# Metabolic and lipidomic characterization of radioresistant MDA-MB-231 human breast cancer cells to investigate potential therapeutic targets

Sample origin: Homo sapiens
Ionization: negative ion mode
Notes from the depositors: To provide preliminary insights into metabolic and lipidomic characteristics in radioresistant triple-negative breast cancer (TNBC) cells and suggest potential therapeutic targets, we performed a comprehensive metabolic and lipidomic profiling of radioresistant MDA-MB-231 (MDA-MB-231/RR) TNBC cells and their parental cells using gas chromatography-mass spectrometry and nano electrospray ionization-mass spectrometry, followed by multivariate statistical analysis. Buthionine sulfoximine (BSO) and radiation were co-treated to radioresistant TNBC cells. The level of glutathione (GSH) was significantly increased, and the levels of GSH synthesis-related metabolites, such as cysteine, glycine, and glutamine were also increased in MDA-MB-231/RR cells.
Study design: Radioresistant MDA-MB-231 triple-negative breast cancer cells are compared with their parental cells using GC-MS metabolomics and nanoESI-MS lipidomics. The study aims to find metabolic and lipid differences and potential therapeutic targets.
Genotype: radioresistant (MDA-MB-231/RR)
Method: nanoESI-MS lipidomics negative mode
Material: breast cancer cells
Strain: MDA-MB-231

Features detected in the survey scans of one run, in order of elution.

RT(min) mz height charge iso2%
1.87 598.4 3.6e3 - -
1.87 1039.6 3.5e3 - -
1.87 762.7 3.5e3 - -
1.87 634.2 3.5e3 - -
1.87 1038.4 3.3e3 1 -
1.87 888.0 3.2e3 - -
1.87 582.0 5.2e3 - -
1.87 642.0 4.1e3 - -
1.87 624.3 3.2e3 - -
1.87 611.6 6.4e3 - -
1.87 819.5 4.9e3 - -
1.87 597.8 4.7e3 - -
1.87 1037.1 4.0e3 - -
1.87 830.5 3.2e3 - -
1.87 638.1 3.1e3 - -
1.87 790.4 6.8e3 - -
1.87 784.1 4.8e3 - -
1.87 1066.3 4.7e3 - -
1.87 599.8 4.0e3 - -
1.87 581.0 3.6e3 - -
1.87 636.3 3.5e3 - -
1.87 745.7 3.3e3 - -
1.87 1060.4 2.9e3 - -
1.88 606.8 7.3e3 - -
1.88 610.8 7.1e3 - -
1.88 819.3 4.5e3 1 -
1.88 750.5 3.8e3 1 -
1.88 1068.0 3.1e3 - -
1.88 595.0 6.1e3 - -
1.88 617.1 4.8e3 - -
1.88 784.3 4.5e3 - -
1.88 625.9 4.1e3 - -
1.88 553.1 3.6e3 - -
1.88 589.2 3.4e3 - -
1.88 830.2 3.3e3 - -
1.88 1015.4 3.0e3 - -
1.88 618.1 4.3e3 - -
1.88 641.3 3.9e3 1 -
1.88 1062.2 3.3e3 - -
1.88 634.5 3.1e3 - -
1.88 596.2 7.3e3 - -
1.88 809.1 6.0e3 - -
1.88 580.3 5.5e3 - -
1.88 632.5 5.0e3 - -
1.88 1088.1 3.2e3 - -
1.88 613.0 7.5e3 - -
1.88 1066.9 4.2e3 - -
1.88 630.1 3.9e3 - -
1.88 550.5 3.7e3 - -
1.88 837.7 3.3e3 - -
1.88 1060.2 3.0e3 - -
1.89 747.9 5.1e3 - -
1.89 774.5 3.8e3 - -
1.89 844.4 3.4e3 - -
1.89 534.0 3.4e3 - -
1.89 569.4 3.4e3 - -
1.89 749.6 3.3e3 - -
1.89 1070.5 3.2e3 - -
1.89 1094.8 2.9e3 - -
1.89 595.2 6.6e3 - -
1.89 758.4 5.0e3 - -
1.89 1043.5 3.4e3 1 -
1.89 1013.6 3.4e3 - -
1.89 626.4 3.3e3 - -
1.89 1037.3 2.9e3 1 -
1.89 592.1 5.1e3 - -
1.89 618.1 4.4e3 1 -
1.89 817.5 3.3e3 - -
1.89 596.6 6.2e3 - -
1.89 568.2 6.6e3 - -
1.89 758.7 4.2e3 - -
1.89 1057.5 3.6e3 - -
1.89 623.1 3.6e3 - -
1.89 644.1 3.3e3 - -
1.90 635.0 3.9e3 - -
1.90 804.5 3.7e3 - -
1.90 1068.3 3.4e3 - -
1.90 1090.1 3.4e3 - -
1.90 1013.7 3.3e3 1 -
1.90 1059.7 2.9e3 - -
1.90 818.4 7.0e3 - -
1.90 609.1 6.4e3 - -
1.90 719.7 3.6e3 - -
1.90 553.1 3.1e3 - -
1.90 549.6 3.8e3 - -
1.90 806.4 3.8e3 - -
1.90 810.6 4.0e3 - -
1.90 596.9 3.9e3 - -
1.90 580.6 3.8e3 - -
1.90 642.2 3.5e3 - -
1.90 833.1 3.5e3 - -
1.90 791.4 3.3e3 - -
1.90 1032.6 3.1e3 - -
1.91 590.4 4.9e3 - -
1.91 791.6 4.4e3 1 -
1.91 832.5 3.8e3 - -
1.91 775.6 3.7e3 - -
1.91 744.6 3.2e3 - -
1.91 639.5 3.0e3 - -
1.91 628.2 3.0e3 - -
1.91 1068.9 2.9e3 1 -
1.91 1040.5 3.5e3 1 -
1.91 607.7 6.3e3 - -
1.91 745.6 2.9e3 - -
1.91 612.4 6.5e3 - -
1.91 592.0 5.8e3 - -
1.91 632.8 4.4e3 - -
1.91 551.1 3.6e3 - -
1.91 549.5 3.0e3 - -
1.91 1073.5 2.9e3 - -
1.92 718.6 6.5e3 - -
1.92 809.4 4.8e3 - -
1.92 540.2 3.7e3 - -
1.92 601.2 3.3e3 1 -
1.92 1061.6 3.2e3 - -
1.92 1088.7 3.0e3 - -
1.92 748.6 5.9e3 - -
1.92 766.4 4.2e3 - -
1.92 1067.8 3.7e3 - -
1.92 837.5 3.2e3 - -
1.92 1069.4 3.2e3 - -
1.92 617.1 4.5e3 - -
1.92 509.9 3.5e3 - -
1.92 508.4 3.1e3 - -
1.92 1084.5 3.1e3 - -
1.92 581.5 3.0e3 - -
1.92 1039.4 2.9e3 - -
1.92 596.5 5.2e3 - -
1.92 722.5 4.1e3 - -
1.92 539.5 4.0e3 - -
1.92 569.2 3.1e3 - -
1.92 587.4 6.4e3 - -
1.92 832.1 4.3e3 - -
1.92 693.5 4.2e3 - -
1.92 1066.9 3.9e3 - -
1.93 550.2 4.4e3 - -
1.93 597.6 4.3e3 - -
1.93 605.1 3.4e3 - -
1.93 1078.4 3.2e3 - -
1.93 631.4 3.1e3 - -
1.93 819.6 3.9e3 - -
1.93 641.7 3.8e3 - -
1.93 1089.4 3.2e3 - -
1.93 635.8 3.1e3 - -
1.93 552.1 4.5e3 - -
1.93 888.6 2.9e3 - -
1.93 566.3 7.3e3 - -
1.93 583.0 7.1e3 - -
1.93 583.4 5.8e3 - -
1.93 595.7 5.8e3 - -
1.93 511.1 4.7e3 - -
1.93 844.4 4.6e3 - -
1.93 1062.3 3.4e3 - -
1.94 760.4 7.2e3 - -
1.94 759.7 6.7e3 - -
1.94 535.6 5.7e3 - -
1.94 606.5 4.8e3 - -
1.94 863.8 4.5e3 - -
1.94 784.4 4.3e3 - -
1.94 559.9 4.2e3 - -
1.94 511.3 3.2e3 - -
1.94 820.4 3.1e3 - -
1.94 581.7 3.1e3 - -
1.94 507.1 2.9e3 - -
1.94 1094.1 2.9e3 - -
1.94 593.7 6.3e3 - -
1.94 539.4 4.6e3 - -
1.94 774.5 3.8e3 - -
1.94 591.1 3.7e3 - -
1.94 766.7 3.1e3 - -
1.94 1039.1 3.1e3 - -
1.94 1031.2 3.0e3 1 -
1.94 575.8 4.3e3 - -
1.94 634.8 4.0e3 - -
1.95 1037.7 3.6e3 - -
1.95 750.7 3.9e3 1 -
1.95 1055.6 3.5e3 - -
1.95 1069.5 3.2e3 - -
1.95 592.2 6.7e3 - -
1.95 551.1 3.6e3 - -
1.95 1041.0 3.4e3 - -
1.95 648.4 3.3e3 - -
1.95 1042.5 3.1e3 - -
1.95 1076.1 2.9e3 - -
1.95 615.5 4.6e3 - -
1.95 600.5 3.7e3 - -
1.95 810.7 3.5e3 - -
1.95 778.5 3.2e3 - -
1.95 784.0 4.9e3 - -
1.95 553.2 3.3e3 - -
1.95 838.5 3.0e3 - -
1.95 549.5 2.9e3 - -
1.96 567.8 5.1e3 - -
1.96 835.7 4.6e3 - -
1.96 1030.4 4.3e3 - -
1.96 1068.7 3.7e3 - -
1.96 1059.2 3.4e3 - -
1.96 718.6 6.9e3 - -
1.96 582.4 6.2e3 - -
1.96 611.7 5.6e3 - -
1.96 511.4 4.2e3 - -
1.96 810.0 4.2e3 - -
1.96 1040.6 4.0e3 - -
1.96 618.0 4.0e3 - -
1.96 626.9 3.5e3 - -
1.96 512.3 3.2e3 - -
1.96 576.1 5.2e3 - -
1.96 579.4 4.0e3 - -
1.96 834.9 3.7e3 - -
1.96 628.3 4.1e3 - -
1.96 598.2 4.0e3 - -
1.96 749.7 3.5e3 - -
1.96 1043.4 2.9e3 - -
1.96 619.1 2.9e3 - -
1.96 632.0 4.3e3 - -
1.97 587.4 6.4e3 - -
1.97 776.6 3.6e3 - -
1.97 1038.9 3.2e3 - -
1.97 810.6 4.4e3 - -
1.97 581.3 4.0e3 - -
1.97 1057.3 3.2e3 - -
1.97 888.6 3.0e3 - -
1.97 816.4 3.7e3 - -
1.97 559.4 3.6e3 - -
1.97 773.5 3.3e3 - -
1.97 835.1 3.1e3 - -
1.97 832.1 3.6e3 - -
1.97 510.7 3.1e3 - -
1.98 561.7 5.5e3 - -
1.98 636.1 3.0e3 - -
1.98 887.7 5.8e3 - -
1.98 589.2 4.9e3 - -
1.98 1067.6 4.3e3 - -
1.98 509.3 3.5e3 - -
1.98 539.6 3.0e3 - -
1.98 789.6 7.3e3 - -
1.98 1012.7 3.6e3 - -
1.99 1058.3 3.1e3 1 -
1.99 1038.8 3.1e3 - -
1.99 887.8 3.8e3 - -
